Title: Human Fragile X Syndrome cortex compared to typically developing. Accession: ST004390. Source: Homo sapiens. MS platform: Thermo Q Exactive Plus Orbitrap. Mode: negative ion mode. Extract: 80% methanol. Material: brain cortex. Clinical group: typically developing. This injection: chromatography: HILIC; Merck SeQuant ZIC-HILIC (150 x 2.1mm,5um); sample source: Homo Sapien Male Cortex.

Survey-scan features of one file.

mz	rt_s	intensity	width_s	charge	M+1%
269.151	123	1.1e5	6	-	-
183.102	123	1.0e5	16	-	-
283.155	123	1.0e5	9	-	-
214.054	123	9.5e4	6	-	-
335.135	123	9.4e4	7	-	-
485.236	123	9.3e4	3	2	83
607.289	123	9.1e4	4	2	75
358.198	123	8.9e4	6	-	-
295.112	123	8.7e4	6	-	-
257.103	123	8.4e4	6	-	-
409.223	123	8.1e4	4	-	-
283.166	123	7.5e4	3	-	-
315.182	123	7.5e4	6	-	-
272.096	123	6.8e4	6	-	-
344.117	123	6.3e4	4	-	-
230.153	123	5.9e4	4	-	-
637.176	123	4.1e5	5	1	36
617.799	123	4.0e5	4	2	97
495.102	123	3.3e5	5	1	25
273.146	123	3.2e5	4	1	21
273.128	123	3.2e5	5	1	16
558.009	123	3.2e5	4	2	66
637.973	123	1.8e5	4	3	101
464.302	123	1.6e5	7	1	33
603.281	123	1.3e5	4	-	-
624.554	123	1.3e5	4	-	-
628.303	123	1.2e5	5	2	115
417.124	123	1.2e5	4	-	-
485.486	123	1.2e5	4	2	54
558.762	123	1.1e5	4	-	-
243.124	123	1.1e5	10	-	-
287.150	123	1.0e5	6	-	-
397.246	123	9.8e4	6	-	-
357.240	123	9.0e4	6	-	-
603.532	123	8.9e4	4	-	-
306.077	123	8.7e4	9	-	-
299.150	123	8.5e4	32	-	-
468.283	123	8.4e4	6	-	-
245.097	123	8.3e4	6	-	-
243.135	123	8.0e4	5	-	-
385.223	123	8.0e4	9	-	-
301.166	123	7.9e4	12	-	-
673.332	123	7.3e4	7	-	-
555.315	123	7.3e4	7	-	-
255.135	123	7.3e4	4	-	-
479.299	123	7.2e4	34	-	-
245.139	123	7.0e4	9	-	-
330.149	123	6.7e4	4	-	-
624.302	123	6.4e4	6	-	-
551.002	123	6.3e4	6	-	-
511.290	123	6.0e4	7	-	-
528.090	123	5.9e4	10	-	-
327.145	123	5.7e4	7	-	-
401.241	123	5.6e4	7	-	-
525.271	123	5.6e4	7	-	-
486.257	123	5.2e4	4	-	-
611.344	123	4.7e4	6	-	-
627.375	123	4.7e4	7	-	-
297.135	123	4.7e4	22	-	-
291.145	123	4.5e4	6	-	-
328.123	123	4.5e4	13	-	-
498.293	123	4.5e4	6	-	-
401.218	123	4.2e4	10	-	-
805.382	124	4.4e5	6	3	148
218.082	124	4.4e5	9	-	-
302.042	124	3.9e5	6	-	-
369.156	124	3.0e5	7	1	21
207.012	124	2.8e5	9	-	-
206.082	124	2.5e5	6	-	-
157.086	124	2.3e5	10	-	-
214.144	124	2.0e5	6	-	-
259.130	124	1.9e5	6	-	-
215.009	124	1.8e5	16	-	-
401.205	124	1.6e5	5	-	-
971.479	124	1.6e5	6	1	59
589.272	124	1.5e5	5	1	39
330.204	124	1.5e5	5	-	-
547.053	124	1.4e5	3	-	-
379.777	124	1.4e5	6	-	-
133.065	124	1.4e5	9	-	-
261.135	124	1.4e5	5	-	-
484.278	124	1.3e5	7	1	25
286.177	124	1.3e5	7	-	-
300.193	124	1.3e5	7	-	-
419.229	124	1.3e5	4	-	-
610.539	124	1.3e5	5	-	-
199.097	124	1.2e5	17	-	-
546.852	124	1.2e5	3	-	-
186.113	124	1.2e5	6	-	-
610.288	124	1.2e5	3	-	-
279.099	124	1.1e5	3	-	-
344.183	124	1.1e5	6	-	-
257.139	124	1.0e5	16	-	-
316.167	124	9.2e4	7	-	-
417.213	124	8.9e4	6	-	-
149.060	124	8.5e4	10	-	-
357.215	124	8.3e4	6	-	-
366.215	124	8.1e4	4	-	-
539.251	124	7.9e4	6	-	-
326.209	124	7.7e4	7	-	-
551.219	124	7.5e4	4	-	-
629.055	124	7.4e4	4	-	-
267.124	124	6.7e4	6	-	-
243.161	124	6.6e4	7	-	-
302.143	124	6.5e4	4	-	-
555.254	124	6.5e4	3	-	-
478.228	124	6.3e4	4	-	-
631.563	124	6.0e4	4	-	-
481.245	124	5.8e4	6	-	-
463.268	124	5.8e4	4	-	-
314.172	124	5.7e4	4	-	-
656.995	124	5.5e4	5	-	-
490.177	124	3.5e5	7	1	25
275.104	124	2.1e5	7	-	-
529.250	124	1.5e5	4	1	21
570.169	124	1.3e5	9	2	56
330.167	124	9.7e4	6	-	-
613.360	124	7.9e4	7	1	36
460.177	124	7.5e4	4	-	-
551.253	124	6.6e4	4	-	-
573.276	124	6.1e4	4	-	-
316.188	124	5.9e4	7	-	-
413.241	124	5.2e4	7	-	-
270.125	124	5.2e4	6	-	-
333.120	124	5.1e4	6	-	-
454.268	124	5.0e4	7	-	-
340.187	124	5.0e4	6	-	-
387.225	124	4.8e4	9	-	-
184.097	126	3.9e5	17	-	-
247.112	126	2.1e5	13	-	-
230.013	126	1.5e5	13	-	-
348.103	126	1.4e5	6	-	-
541.266	126	1.1e5	7	1	31
432.181	126	6.0e4	5	-	-
589.219	126	5.5e4	9	-	-
289.141	126	5.1e4	9	-	-
242.108	126	4.7e4	4	-	-
359.111	126	4.5e4	6	-	-
300.157	126	4.3e4	9	-	-
241.119	126	3.9e5	14	1	11
485.223	126	2.0e5	6	1	17
116.906	127	3.0e5	23	-	-
293.151	127	1.2e5	33	-	-
380.111	127	6.1e4	6	-	-
267.081	127	5.4e4	10	-	-
464.004	127	5.0e4	16	-	-
182.045	129	2.6e5	17	-	-
441.198	129	1.4e5	12	1	21
120.900	129	1.2e5	16	-	-
216.143	129	5.7e4	17	-	-
127.075	129	4.7e4	46	-	-
444.247	129	4.6e4	16	-	-
518.182	129	4.5e4	9	-	-
118.903	130	3.0e5	20	-	-
836.454	130	5.5e4	17	-	-
487.061	130	4.5e4	7	-	-
86.023	130	4.2e4	6	-	-
220.095	130	4.2e4	10	-	-
138.055	131	1.1e5	19	-	-
534.166	131	6.1e4	19	1	35
233.096	131	4.3e4	21	-	-
255.056	132	2.3e5	22	1	13
235.109	132	6.4e4	72	-	-
299.046	133	3.4e5	20	1	11
196.058	133	5.1e4	14	-	-
258.044	133	1.9e5	19	-	-
215.140	134	3.8e5	35	-	-
213.963	134	1.4e5	14	-	-
199.006	134	1.2e5	14	-	-
123.901	134	4.1e4	39	-	-
90.008	136	2.4e5	33	-	-
128.034	136	2.3e5	136	-	-
210.078	136	5.2e4	9	-	-
119.024	136	4.4e4	6	-	-
137.060	136	4.4e4	19	-	-
173.013	139	6.8e4	7	-	-
173.066	139	5.0e4	6	-	-
160.043	139	4.2e4	38	-	-
473.045	140	9.9e4	14	-	-
156.066	140	4.5e4	29	-	-
183.113	142	5.0e4	22	-	-
924.489	142	4.5e4	19	-	-
930.488	142	4.4e4	20	2	91
133.059	142	4.2e4	23	-	-
173.990	143	2.8e5	16	-	-
121.028	143	2.6e5	88	-	-
162.055	144	2.9e5	19	-	-
151.039	144	1.4e5	30	-	-
79.956	144	1.3e5	13	-	-
437.103	144	1.2e5	16	1	26
196.010	144	8.4e4	20	-	-
173.005	146	5.3e4	6	-	-
368.972	146	4.5e4	10	-	-
91.029	147	3.0e5	10	-	-
121.051	147	2.1e5	29	-	-
148.051	147	2.1e5	22	-	-
554.146	147	1.7e5	16	1	25
138.066	147	9.2e4	12	-	-
177.077	147	7.2e4	32	-	-
173.046	147	6.9e4	26	-	-
96.055	147	6.6e4	22	-	-
146.035	147	6.0e4	22	-	-
202.073	147	5.7e4	22	-	-
173.064	147	5.3e4	12	-	-
116.024	147	5.2e4	14	-	-
135.055	147	5.2e4	23	-	-
213.089	147	5.1e4	19	-	-
134.071	147	5.0e4	23	-	-
189.095	147	4.9e4	51	-	-
161.045	147	4.6e4	25	-	-
94.029	147	4.6e4	25	-	-
916.474	147	4.5e4	7	2	81
734.914	147	4.4e4	33	-	-
135.067	147	4.3e4	9	-	-
164.046	147	4.3e4	14	-	-
138.019	149	8.4e4	22	-	-
86.023	149	6.0e4	36	-	-
173.016	149	5.8e4	9	-	-
103.557	149	5.4e4	14	-	-
216.089	149	4.9e4	10	-	-
490.151	149	4.8e4	16	1	21
147.102	149	4.4e4	26	-	-
115.075	150	3.1e5	22	-	-
91.021	150	1.8e5	48	-	-
722.689	150	4.9e4	13	-	-
131.070	152	1.7e5	46	-	-
164.115	152	5.0e4	180	-	-
836.454	152	4.2e4	9	-	-
131.035	153	2.3e5	25	-	-
101.060	153	2.3e5	19	-	-
108.055	153	5.8e4	17	-	-
133.040	153	5.3e4	23	-	-
210.078	153	5.2e4	12	-	-
161.082	153	4.9e4	7	-	-
119.024	153	4.8e4	9	-	-
225.089	153	4.8e4	9	-	-
772.936	153	4.2e4	16	-	-
135.944	155	5.0e4	68	-	-
222.040	155	4.8e4	44	-	-
146.024	157	8.5e4	187	-	-
621.294	157	5.1e4	17	-	-
247.028	158	2.6e5	13	-	-
103.502	159	4.8e4	10	-	-
191.053	160	5.0e4	35	-	-
621.796	160	4.3e4	27	-	-
614.287	160	4.3e4	10	-	-
117.054	162	1.6e5	6	-	-
213.078	162	6.0e4	147	-	-
225.089	162	5.9e4	4	-	-
120.044	162	5.6e4	16	-	-
621.545	162	5.5e4	14	2	52
92.049	162	5.0e4	16	-	-
123.019	162	4.9e4	19	-	-
145.051	163	3.7e5	9	-	-
91.029	163	3.3e5	9	-	-
120.056	163	2.6e5	9	-	-
130.040	163	2.4e5	9	-	-
131.035	163	2.4e5	9	-	-
134.035	163	2.3e5	9	-	-
90.008	163	2.1e5	27	-	-
92.024	163	2.1e5	12	-	-
136.051	163	1.8e5	10	-	-
133.051	163	1.8e5	7	-	-
150.066	163	1.7e5	14	-	-
123.055	163	1.6e5	16	-	-
186.078	163	1.6e5	7	-	-
82.040	163	1.4e5	9	-	-
98.023	163	1.4e5	27	-	-
124.050	163	1.4e5	7	-	-
122.035	163	1.4e5	9	-	-
107.024	163	1.3e5	9	-	-
175.062	163	1.2e5	12	-	-
110.035	163	1.2e5	9	-	-
162.066	163	1.1e5	9	-	-
81.044	163	1.1e5	25	-	-
177.077	163	1.1e5	7	-	-
149.046	163	1.0e5	14	-	-
144.056	163	9.6e4	14	-	-
198.078	163	9.4e4	14	-	-
146.071	163	9.4e4	16	-	-
187.062	163	9.2e4	10	-	-
108.019	163	9.1e4	48	-	-
189.078	163	8.7e4	7	-	-
172.062	163	8.4e4	9	-	-
93.008	163	8.0e4	16	-	-
160.051	163	8.0e4	6	-	-
96.055	163	7.5e4	10	-	-
133.040	163	6.9e4	7	-	-
210.078	163	6.7e4	6	-	-
114.018	163	6.6e4	12	-	-
212.094	163	6.5e4	6	-	-
95.024	163	6.5e4	9	-	-
108.056	163	6.5e4	9	-	-
183.067	163	6.5e4	6	-	-
190.073	163	6.1e4	7	-	-
203.092	163	6.0e4	45	-	-
99.019	163	5.5e4	9	-	-
184.062	163	5.3e4	6	-	-
119.024	163	5.3e4	14	-	-
119.060	163	5.0e4	7	-	-
111.055	163	4.9e4	16	-	-
161.045	163	4.8e4	13	-	-
228.089	163	4.7e4	6	-	-
150.030	163	4.7e4	9	-	-
164.082	163	4.7e4	6	-	-
116.024	163	4.6e4	14	-	-
148.039	165	3.9e5	13	1	13
101.060	165	2.8e5	12	-	-
226.018	165	1.1e5	13	-	-
316.151	166	7.8e4	68	-	-
242.013	168	1.2e5	18	1	8
130.086	169	2.4e5	14	-	-
719.366	169	5.1e4	12	-	-
101.060	170	3.0e5	13	1	7
91.029	170	1.6e5	4	-	-
109.028	170	6.0e4	13	-	-
202.054	172	1.1e5	48	-	-
190.061	173	4.5e4	6	-	-
127.050	176	7.2e4	62	-	-
190.044	176	5.0e4	6	-	-
216.033	176	4.5e4	20	-	-
76.969	178	4.0e5	9	-	-
192.049	178	3.6e5	51	-	-
91.029	178	1.6e5	7	-	-
133.086	178	1.2e5	22	-	-
188.092	179	4.3e5	53	-	-
276.001	179	2.8e5	16	1	9
115.075	179	2.1e5	9	-	-
258.008	179	1.9e5	16	1	11
188.035	179	1.7e5	32	-	-
148.043	181	2.5e5	49	-	-
144.044	181	1.6e5	27	-	-
217.017	181	5.5e4	17	-	-
134.060	181	5.4e4	45	-	-
267.233	181	4.5e4	204	-	-
76.969	182	3.7e5	6	-	-
142.050	182	2.8e5	52	-	-
611.043	182	1.8e5	10	2	39
610.792	182	1.4e5	12	1	24
158.081	182	8.4e4	61	-	-
814.726	182	5.0e4	13	1	70
815.395	182	5.0e4	10	-	-
192.981	182	4.6e4	13	-	-
145.061	183	2.1e5	61	-	-
235.021	183	5.7e4	30	-	-
112.039	183	4.9e4	74	-	-
191.053	183	4.7e4	10	-	-
192.058	183	4.7e4	36	-	-
179.071	183	4.2e4	39	-	-
611.294	184	1.3e5	13	-	-
604.035	185	7.5e4	12	-	-
603.784	185	6.9e4	10	2	87
346.162	185	4.2e4	40	-	-
162.902	186	1.1e5	14	-	-
245.093	188	1.4e5	29	1	17
164.899	188	6.8e4	13	-	-
126.091	188	5.3e4	55	-	-
83.024	189	4.5e5	9	-	-
91.029	189	2.2e5	10	-	-
170.081	189	1.9e5	48	-	-
203.049	189	1.0e5	36	-	-
227.104	189	6.5e4	58	-	-
184.062	189	4.9e4	20	-	-
123.019	189	4.7e4	7	-	-
146.035	189	4.5e4	16	-	-
111.055	189	4.3e4	12	-	-
145.051	191	2.8e5	14	-	-
90.008	191	2.2e5	12	-	-
176.038	191	2.1e5	39	1	13
265.119	191	1.4e5	63	-	-
146.071	191	7.9e4	10	-	-
175.062	191	6.3e4	13	-	-
198.078	191	5.4e4	13	-	-
173.046	191	5.4e4	22	-	-
86.023	191	4.6e4	17	-	-
160.051	191	4.5e4	12	-	-
259.076	191	4.5e4	52	-	-
99.019	191	4.2e4	10	-	-
76.969	192	3.7e5	9	-	-
151.050	192	3.1e5	20	-	-
128.034	192	1.6e5	7	-	-
202.127	192	1.3e5	58	-	-
260.023	192	9.0e4	16	1	14
194.905	192	4.9e4	82	-	-
222.096	192	4.5e4	40	-	-
132.056	195	2.8e5	6	-	-
186.113	195	1.1e5	68	-	-
221.093	196	3.5e5	48	-	-
380.147	196	1.7e5	65	-	-
146.027	198	1.1e5	35	-	-
204.981	198	4.4e4	13	-	-
83.024	199	4.2e5	16	-	-
231.016	201	4.6e5	18	1	11
121.040	201	4.4e5	17	-	-
76.969	201	3.9e5	9	-	-
230.001	201	4.1e4	17	-	-
87.044	202	3.1e5	19	-	-
113.034	202	8.2e4	28	-	-
210.078	202	4.7e4	13	-	-
199.018	202	4.6e4	19	-	-
